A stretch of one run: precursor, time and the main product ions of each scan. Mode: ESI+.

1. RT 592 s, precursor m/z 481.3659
481.3641 100
225.0898 59
319.2607 23
479.3148 17
451.3566 17
479.3482 11
397.3150 11
226.0890 9
321.2790 9
452.3529 6

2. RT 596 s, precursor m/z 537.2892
537.2851 100
497.2881 14
504.2620 9
151.0365 9
535.3919 9
191.1779 8
509.2838 8
167.0895 8
161.1291 7
202.0987 7

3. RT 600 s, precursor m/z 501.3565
501.3558 100
499.3763 28
498.3564 4
177.0530 3
357.2179 3
123.1214 3
321.0356 3
484.3461 3
251.1537 2
437.7750 2

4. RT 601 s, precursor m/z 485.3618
485.3594 100
165.0924 6
321.2773 5
227.0376 3
225.0430 2
483.3476 2
482.3595 2
301.0573 2
203.1047 2
299.0585 2

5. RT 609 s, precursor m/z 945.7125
485.3597 100
484.3519 62
486.3642 25
483.3446 22
321.2781 9
481.3622 6
227.1051 4
487.3645 4
482.3623 4

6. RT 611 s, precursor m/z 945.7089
485.3594 100
484.3527 56
486.3625 24
483.3454 22
481.3639 7
321.2787 7
487.3712 4
227.1027 4
445.3721 3

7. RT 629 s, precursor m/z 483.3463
483.3458 100
481.3658 52
321.2782 45
243.2303 5
480.4087 5
227.1076 4
213.0882 4
145.1031 4
322.2779 4
331.2150 4

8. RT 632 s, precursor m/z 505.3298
505.3372 100
136.0533 20
502.3601 20
283.1942 16
135.1153 11
263.1999 9
281.1463 8
175.1180 8
279.1655 8
121.1020 8

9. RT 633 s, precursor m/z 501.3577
501.3515 100
499.3714 18
95.0902 7
135.1192 6
399.1170 6
499.3030 6
413.1002 5
149.0980 5
229.0562 5
498.3637 5

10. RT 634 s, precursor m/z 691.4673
691.4579 100
184.0740 10
633.4491 5
349.2665 3
634.4564 3
184.9517 2
277.2174 2
265.1438 2
451.2137 2
365.2619 2

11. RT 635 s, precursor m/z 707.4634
582.3788 100
583.3815 38
707.4590 38
584.3873 14
581.3826 5
385.2720 4
184.0721 4
582.2942 3
189.0941 3

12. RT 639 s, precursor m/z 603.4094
603.4139 100
221.1562 16
145.1003 15
159.1168 15
107.0873 11
169.0997 11
209.1301 11
545.4021 11
175.1491 11
123.0824 10

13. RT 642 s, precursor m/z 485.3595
485.3632 100
483.3755 38
321.2751 38
483.3427 35
322.2809 10
163.0731 9
191.1097 8
483.2314 8
482.4066 7
371.1984 7

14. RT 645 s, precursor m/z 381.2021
189.0082 100
174.9888 66
191.0019 30
148.9640 30
176.9849 28
116.9743 25
131.0002 25
177.0072 24
145.0135 23
170.9921 21

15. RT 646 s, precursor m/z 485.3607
485.3588 100
321.2767 85
322.2800 20
483.3429 8
186.0663 4

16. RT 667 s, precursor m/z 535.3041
535.3051 100
311.2219 30
97.1036 9
533.3825 8
326.1450 8
247.1590 7
218.1355 7
312.2261 7
313.2144 7
191.0711 7

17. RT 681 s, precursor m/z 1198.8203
308.0894 100
179.0473 21
165.0914 18
309.0893 16
736.4534 9
485.3626 7
233.0603 6
204.0871 5
162.0231 5
310.0934 3

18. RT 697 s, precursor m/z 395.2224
189.0068 100
174.9895 91
177.0043 45
173.0106 40
185.0105 36
191.0018 33
170.9957 31
181.0532 30
199.0260 29
148.9609 29

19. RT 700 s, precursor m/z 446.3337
151.0750 100
165.0911 57
191.1070 37
205.1209 16
177.0922 12
152.0795 9
203.1059 8
189.0911 7
187.1116 6
166.0924 6

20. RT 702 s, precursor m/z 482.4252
85.0290 100
101.0611 45
144.1061 39
95.0844 38
187.0362 35
269.1353 34
317.2458 33
228.2315 29
143.0531 26
325.2390 24

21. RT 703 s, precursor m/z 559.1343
559.1346 100
227.0430 7
224.0628 7
189.1631 6
301.0564 6
357.0702 6
300.0625 6
299.0576 6
311.2054 5
157.1184 5

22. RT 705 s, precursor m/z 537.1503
285.0110 100
355.0698 87
535.2687 84
299.0610 69
225.0437 69
223.0639 44
356.0722 31
286.0100 26
281.0519 21
300.0619 20

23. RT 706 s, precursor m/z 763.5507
355.2617 100
184.0735 93
309.2587 38
373.2731 34
337.2538 22
356.2645 22
185.0780 17
186.0788 11
310.2601 9
357.2769 7

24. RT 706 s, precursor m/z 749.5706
357.2779 100
373.2740 22
309.2593 22
358.2852 21
355.2610 21
201.1658 11
184.0759 9
261.1841 8
337.2523 8
379.2392 7

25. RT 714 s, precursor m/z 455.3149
173.0209 100
455.3117 11
174.0244 9
227.2025 4
107.0849 3

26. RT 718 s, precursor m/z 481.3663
481.3644 100
123.0392 5
479.3392 4
144.1022 4
159.1165 3
213.8871 3
319.2591 3
294.9498 3
244.9014 3
169.0295 3

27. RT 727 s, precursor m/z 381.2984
189.0060 100
174.9903 54
199.0261 44
185.0104 42
203.0211 35
130.9998 34
153.0216 32
170.9963 28
191.0014 26
167.0387 22

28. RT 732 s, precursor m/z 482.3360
482.3402 100
319.2576 50
227.1043 41
187.0749 14
186.0615 13
320.2715 9
479.3532 8
212.0799 8
228.1019 6
129.9953 5

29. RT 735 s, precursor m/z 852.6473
482.3365 100
483.3413 43
393.2957 26
319.2592 16
481.3648 15
484.3422 9
283.0130 9
393.2019 8
320.2620 7
394.3000 5

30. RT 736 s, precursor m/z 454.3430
454.3396 100
172.0497 20
305.2797 13
213.0870 7
193.0805 3
189.0090 3
135.1227 3
116.9290 3
201.1603 3
269.2245 3

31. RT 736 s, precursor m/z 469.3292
187.0354 100
188.0695 77
146.0606 13
188.0404 13
159.0919 11
189.0727 10
469.3328 8
467.3448 8
160.0788 6
170.0628 6

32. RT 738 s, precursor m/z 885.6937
454.3398 100
455.3439 35
885.6832 10
456.3475 6

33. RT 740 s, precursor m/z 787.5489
787.5436 100
184.0731 36
395.2552 9
357.2792 5
524.5067 4
396.2583 3
397.2690 3
525.5064 3
415.2763 3
185.0727 3

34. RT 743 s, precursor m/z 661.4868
661.4834 100
285.1854 8
161.1299 8
419.2693 8
542.4187 8
659.4717 7
359.1544 7
181.0631 7
270.0810 7
184.8866 7

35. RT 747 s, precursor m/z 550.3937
165.0905 100
205.1228 6
201.1243 6
161.0953 6
95.0904 6
197.0789 5
143.0856 5
493.9970 5
123.1193 5
531.3854 5

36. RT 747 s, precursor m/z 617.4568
540.0004 100
617.4608 62
558.0167 44
477.9889 30
475.9950 27
615.4550 26
529.3373 18
393.9741 16
331.9482 16
289.9326 12

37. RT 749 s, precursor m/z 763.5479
355.2618 100
184.0727 85
357.2761 38
337.2538 35
309.2560 23
185.0757 23
373.2725 21
356.2670 19
338.2527 13
374.2786 12

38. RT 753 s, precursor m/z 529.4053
529.4064 100
527.4325 21
384.3578 5
165.0958 4
512.4249 4
165.0720 4
251.1572 4
137.0922 4
289.0720 4
139.1063 4

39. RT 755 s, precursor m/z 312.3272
256.2635 100
312.3242 64
257.2664 27
220.8806 8
236.8833 7
219.8706 6
219.0723 6
286.1310 6
114.0928 5
303.0902 5

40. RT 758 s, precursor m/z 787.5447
184.0727 100
787.5460 21
185.0757 9
524.5001 7
525.5070 7
186.0787 3

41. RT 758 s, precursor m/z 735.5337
184.0749 100
185.0767 31
610.4421 26
592.4379 22
718.5211 18
717.5268 13
611.4628 12
593.4454 11
733.5165 10
328.1253 9

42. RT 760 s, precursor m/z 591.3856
206.0631 100
470.3426 66
307.0742 42
204.0475 34
142.9398 24
471.3482 21
573.3732 14
207.0663 13
104.1095 9
205.0505 9

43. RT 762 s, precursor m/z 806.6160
184.0739 100
204.0872 45
301.1549 33
180.1030 26
186.0781 23
138.0548 17
302.1605 14
285.1183 9
168.0633 9
501.3105 9

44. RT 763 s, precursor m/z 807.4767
184.0727 100
301.1558 39
180.1020 38
204.0852 17
186.0767 15
462.2037 15
584.2673 9
168.0651 7
501.3096 7
297.1228 6

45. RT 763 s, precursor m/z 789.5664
789.5628 100
184.0742 91
185.0773 20
787.5823 9
526.5067 9
264.8440 8
786.5424 8
149.1306 7
787.5269 7
357.2801 7

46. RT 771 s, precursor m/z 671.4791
231.1131 100
671.4731 69
187.1251 34
496.4894 12
497.4949 10
201.1618 8
161.1378 8
232.1070 8
186.1080 7
279.1799 7

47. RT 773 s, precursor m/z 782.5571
184.0733 100
464.2844 23
465.2867 10
339.2662 5
215.1779 5
126.0226 4
185.0791 3

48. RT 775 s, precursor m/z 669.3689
306.2793 100
286.0276 20
307.2845 13
318.0532 12
669.3636 11
346.0839 9
364.0965 8
288.0251 4
320.0505 4
366.0909 4

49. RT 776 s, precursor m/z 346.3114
346.3074 100
112.0738 11
166.1207 7
178.1252 5
138.0853 4
108.0865 3
154.1227 3
140.1159 3
236.1986 3
262.2360 3

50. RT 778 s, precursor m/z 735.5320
592.4359 100
610.4448 70
717.5202 62
735.5287 37
593.4385 37
718.5197 27
611.4484 24
184.0744 23
719.5331 10
592.3731 9

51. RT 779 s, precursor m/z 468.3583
468.3569 100
186.0659 20
305.2839 16
165.0907 6
166.0931 3
195.0334 2
193.0715 2
399.7951 2
225.0694 2
331.1027 2

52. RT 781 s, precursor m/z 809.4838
184.0733 100
180.1021 44
303.1706 39
586.2807 8
461.1963 8
181.1057 7
666.3923 7
462.1959 6
463.2077 6
185.0750 6

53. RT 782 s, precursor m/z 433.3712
151.0763 100
165.0901 52
166.0947 47
191.1068 40
167.0988 11
177.0892 10
192.1064 9
137.0957 9
152.0767 8
205.1221 7

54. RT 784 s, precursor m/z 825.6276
397.3083 100
398.3134 40
357.2781 18
301.2155 10
184.0777 9
180.1029 9
415.3199 9
399.3205 8
213.1678 7
185.1305 7

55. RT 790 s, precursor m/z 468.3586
468.3575 100
186.0639 36
305.2823 13
187.0684 7
160.0757 6
306.2846 2
165.0907 2
180.1076 1

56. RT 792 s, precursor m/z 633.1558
633.1539 100
357.0724 12
356.0737 8
225.0444 6
358.0721 6
494.4964 6
300.0626 5
301.0635 5
361.0274 5
631.4848 5

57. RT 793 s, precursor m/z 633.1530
633.1489 100
357.0672 13
355.0684 10
223.0638 9
299.0609 7
287.0066 7
225.0428 7
301.0594 6
356.0733 6
286.0151 6

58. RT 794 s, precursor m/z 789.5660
789.5640 100
184.0734 7
397.2703 5
415.2816 4
357.2788 2
358.2815 1
185.0781 1
359.2952 1
398.2798 1
416.2813 1

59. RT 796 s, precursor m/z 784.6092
184.0738 100
357.2778 48
358.2832 14
185.0760 5
339.2653 4

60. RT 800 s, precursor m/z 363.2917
179.1433 100
123.0791 21
363.2909 19
135.0820 10
180.1484 8
331.2669 8
177.1293 8
109.0615 6
121.1017 5
307.2056 5

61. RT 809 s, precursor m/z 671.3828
306.2797 100
307.2804 23
334.0816 18
639.3628 10
288.0391 6
641.3470 6
277.1872 5
184.0725 4
316.0659 4
209.0821 4

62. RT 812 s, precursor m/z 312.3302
218.8700 100
102.0907 91
95.0868 62
107.0845 61
236.8943 43
149.1253 42
121.1026 41
220.8682 37
163.1371 35
175.0329 35

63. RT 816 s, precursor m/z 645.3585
282.2795 100
286.0234 25
318.0503 10
355.2570 10
643.5104 9
645.3654 8
320.0481 8
288.0218 8
346.0864 8
283.2660 7

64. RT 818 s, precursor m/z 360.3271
360.3261 100
110.0956 9
150.0922 8
97.0931 8
121.0678 7
138.0902 7
182.1582 7
95.0879 7
306.3235 7
111.0445 7

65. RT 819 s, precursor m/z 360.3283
360.3254 100
124.0785 13
98.0630 9
152.1067 9
98.0452 8
149.1325 6
150.0881 6
140.1078 6
184.8891 5
151.0972 5

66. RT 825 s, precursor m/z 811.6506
184.0727 100
383.3304 15
357.2776 14
401.3380 9
185.0759 4
215.1781 4
402.3384 4

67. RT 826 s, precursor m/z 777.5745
777.5677 100
355.0664 11
184.0694 10
223.0705 9
285.0123 9
357.0657 7
597.4916 7
299.0634 7
295.2639 6
361.0257 6

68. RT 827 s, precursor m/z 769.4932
769.4877 100
184.0738 99
491.2645 36
347.2510 13
185.0616 9
519.2881 9
492.2762 9
365.2778 6
493.2877 6
297.2260 5

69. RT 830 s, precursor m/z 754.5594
754.5551 100
184.0733 61
361.2820 5
736.5651 5
737.5453 4
454.2899 4
324.2576 4
329.2464 3
313.2770 3
219.1379 3

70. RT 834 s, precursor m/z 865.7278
415.3579 100
151.0761 90
295.2971 44
191.1073 36
205.1244 25
416.3608 23
177.0890 18
433.3678 13
109.1024 12
219.1366 11

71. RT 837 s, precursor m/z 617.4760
540.0090 100
617.4742 77
477.9970 31
558.0209 31
415.9799 27
331.9542 24
455.9926 23
475.9955 19
335.2161 17
393.9724 16

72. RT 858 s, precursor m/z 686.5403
294.2446 100
573.4873 43
668.5186 33
357.2750 24
574.4946 18
295.2445 17
161.1355 14
169.0239 12
149.1302 12
195.0049 11

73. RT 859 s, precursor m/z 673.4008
308.2946 100
309.2988 17
334.0838 15
641.3650 5
316.0734 5
288.0381 5
200.1640 4
336.0845 4
260.0498 4
643.3925 4

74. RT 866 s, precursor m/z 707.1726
707.1686 100
357.0704 14
355.0706 9
361.0290 8
301.0606 8
223.0652 7
356.0706 7
299.0609 7
300.0621 6
360.0273 6

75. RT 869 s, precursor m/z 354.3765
354.3730 100
284.2922 54
285.2958 10
102.0905 8
181.0861 4
97.1036 4
276.8744 3
261.1822 3
95.0871 3
312.3299 3

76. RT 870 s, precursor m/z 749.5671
355.2622 100
309.2622 59
184.0733 53
373.2798 27
356.2698 27
310.2632 23
215.1825 18
337.2526 17
195.1373 11
709.3677 11

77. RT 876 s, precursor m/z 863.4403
695.5248 100
696.5264 49
697.5217 15
305.9834 6
283.0235 6
698.5408 5
522.5137 5
679.4884 4
569.2324 4
696.4255 4

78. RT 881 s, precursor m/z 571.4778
165.0910 100
166.0926 10
95.0892 8
137.0959 6
137.1325 5
237.1109 5
262.2233 5
490.0143 5
270.2866 4
428.0027 4

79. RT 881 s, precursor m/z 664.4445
494.4898 100
264.2693 37
189.1638 22
495.4982 22
405.3537 16
492.4598 12
203.1801 12
495.2636 12
474.4579 11
527.3868 11

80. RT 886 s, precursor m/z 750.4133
709.3753 100
710.3840 85
711.3815 49
748.4382 33
712.3646 15
357.2745 15
712.3945 14
184.0732 11
386.1890 10
709.2421 9

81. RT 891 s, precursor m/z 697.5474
397.2693 100
323.2542 99
695.5189 78
321.2435 54
324.2583 36
573.4846 24
322.2436 19
398.2806 18
399.2736 17
414.3014 16

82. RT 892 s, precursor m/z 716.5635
264.2680 100
265.2679 20
518.4937 17
282.2814 16
252.2668 13
520.4973 11
519.5118 10
506.5156 9
536.5049 9
272.2633 9

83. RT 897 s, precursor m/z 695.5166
695.5170 100
321.2403 74
322.2417 15
397.2716 9
693.5182 5
357.2811 4
358.2816 4
319.2229 4
398.2778 4
149.1402 4

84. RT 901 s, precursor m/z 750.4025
709.3794 100
711.3809 50
710.3829 46
712.3875 12
711.2602 3

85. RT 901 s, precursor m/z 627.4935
624.0354 100
145.0630 22
625.0408 13
542.0129 9
294.2456 9
280.2664 8
233.2282 8
251.2381 7
141.1314 7
281.2569 6

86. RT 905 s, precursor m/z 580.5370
264.2681 100
265.2722 29
252.2682 28
282.2796 19
253.2756 9
264.2192 7
266.2799 7
109.0863 7
329.2388 6
355.3056 6

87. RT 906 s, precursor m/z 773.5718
773.5613 100
184.0749 64
397.2695 42
397.2281 14
185.0576 13
175.1225 8
151.1436 7
255.2097 7
185.0831 7
188.1384 7

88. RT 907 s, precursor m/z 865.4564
697.5345 100
698.5422 43
699.5380 11
323.2535 9
357.2770 3

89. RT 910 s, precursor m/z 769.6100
357.2794 100
184.0742 40
359.2941 27
358.2815 25
715.5633 10
189.1661 10
415.2804 9
209.1530 7
177.1626 5
360.2978 5

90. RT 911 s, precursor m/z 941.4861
773.5654 100
774.5759 63
775.5740 17
895.4855 5
896.4977 5
897.4776 4
773.4125 4
776.5783 4
877.4609 3
267.1531 3

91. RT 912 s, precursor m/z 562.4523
282.2795 100
310.3116 97
334.2418 48
560.5212 30
299.3073 29
352.2515 28
559.5170 27
320.2261 18
335.2431 18
327.3366 14

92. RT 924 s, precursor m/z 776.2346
355.0701 100
299.0616 65
359.0287 44
223.0649 34
285.0089 32
356.0707 30
225.0439 22
371.1030 19
297.0851 14
357.0704 12

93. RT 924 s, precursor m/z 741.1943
299.0614 100
359.0281 49
167.0544 39
239.0947 28
225.0439 24
149.0471 21
300.0645 21
415.0365 20
281.0504 20
301.0605 20

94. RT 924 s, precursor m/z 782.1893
782.1869 100
184.0732 56
357.0658 13
356.0714 13
299.0620 13
301.0561 10
358.0657 9
225.0603 9
355.0667 7
223.0657 7

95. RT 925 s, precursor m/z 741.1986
299.0622 100
359.0283 51
167.0568 39
239.0942 32
300.0628 26
225.0446 24
281.0524 18
344.9779 17
360.0272 15
149.0454 15

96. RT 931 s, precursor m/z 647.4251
647.4250 100
591.3575 32
535.2950 27
479.2414 24
592.3675 20
536.3055 16
480.2464 14
423.1691 14
396.2127 11
346.2451 10

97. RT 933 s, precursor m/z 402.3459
137.0597 100
177.0903 76
136.0516 43
138.0681 31
402.3467 28
178.0915 12
150.0661 10
163.0760 8
109.0673 6
149.0566 6

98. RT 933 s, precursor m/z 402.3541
137.0569 100
177.0886 79
136.0497 45
138.0652 34
150.0655 28
402.3504 26
163.0759 14
178.0941 12
108.0535 11
149.0615 10

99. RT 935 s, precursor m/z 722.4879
551.3320 100
495.2718 70
607.3918 62
496.2761 43
439.2062 42
552.3372 38
685.4377 32
608.3982 28
663.4474 27
664.4498 15

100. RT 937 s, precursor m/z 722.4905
495.2652 100
551.3286 97
607.3911 66
663.4531 36
552.3312 30
685.4352 29
496.2701 27
608.3951 23
664.4554 20
439.2079 16

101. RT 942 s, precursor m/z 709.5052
495.2665 100
551.3287 99
607.3927 80
663.4524 53
552.3338 48
608.3917 43
496.2692 35
439.2072 29
595.4694 27
664.4626 27

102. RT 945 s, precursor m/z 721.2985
495.2683 100
551.3318 75
607.3918 53
553.3871 39
496.2678 33
552.3297 30
663.4565 27
439.2059 24
608.3948 19
664.4586 17

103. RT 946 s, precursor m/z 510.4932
250.2539 100
264.2682 63
251.2548 29
268.2648 24
265.2769 14
282.2841 12
238.2590 12
283.2620 10
447.2775 9
402.2567 7

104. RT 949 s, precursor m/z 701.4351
701.4319 100
573.4913 18
575.4880 7
161.1314 6
313.2719 6
699.5676 6
109.1047 6
680.5078 6
197.0804 6
171.0465 5

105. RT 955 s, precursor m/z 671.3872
671.3870 100
414.3016 21
175.1494 13
201.1636 10
95.0494 9
229.1607 8
415.2993 8
285.0049 7
85.0678 7
339.2613 7

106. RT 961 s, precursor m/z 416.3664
151.0766 100
150.0701 36
191.1086 31
152.0806 16
416.3629 13
119.0803 10
147.1143 8
135.1218 8
163.1155 7
189.0884 7

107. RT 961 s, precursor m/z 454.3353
187.0363 100
188.0408 19
190.1586 11
135.1175 9
109.0636 8
146.1120 8
189.1646 7
209.0767 7
282.1551 7
223.0922 7

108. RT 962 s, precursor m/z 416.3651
151.0757 100
191.1066 29
150.0674 23
416.3669 20
152.0811 16
177.0913 6
123.0806 4
192.1117 4
164.0827 4
205.1206 3

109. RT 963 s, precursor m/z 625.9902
623.0325 100
624.0342 38
622.0278 18
541.0103 13
478.9910 5
540.0027 4
542.0162 4
559.0184 4
477.9900 4
393.9705 3

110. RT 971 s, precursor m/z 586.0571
558.0173 100
475.9982 22
559.0325 13
393.9629 10
351.9535 8
413.9689 8
331.9634 8
557.9320 7
174.9597 7
112.0477 6

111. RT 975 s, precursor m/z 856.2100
357.0669 100
355.0722 60
356.0694 59
299.0661 51
300.0609 39
358.0699 36
373.0958 34
431.0846 33
223.0613 33
301.0584 32

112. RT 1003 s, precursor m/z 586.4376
474.3108 100
558.0122 46
418.2542 32
530.3807 26
475.9923 24
475.3182 21
362.1914 20
455.9839 19
531.3770 12
413.9817 11

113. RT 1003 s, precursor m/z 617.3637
219.1736 100
615.5731 60
540.0092 53
477.9811 24
393.9709 20
476.0051 19
558.0199 18
220.1739 17
351.9499 15
291.9342 15

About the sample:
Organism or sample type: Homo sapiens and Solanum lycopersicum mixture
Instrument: maXis
Sample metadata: extract: 70/30 methanol/water, SPE Oasis HLB; material: mixture of human serum (NIST SRM 1950), human fecal extracts and tomato seedling extract; serum percent: 0
Project: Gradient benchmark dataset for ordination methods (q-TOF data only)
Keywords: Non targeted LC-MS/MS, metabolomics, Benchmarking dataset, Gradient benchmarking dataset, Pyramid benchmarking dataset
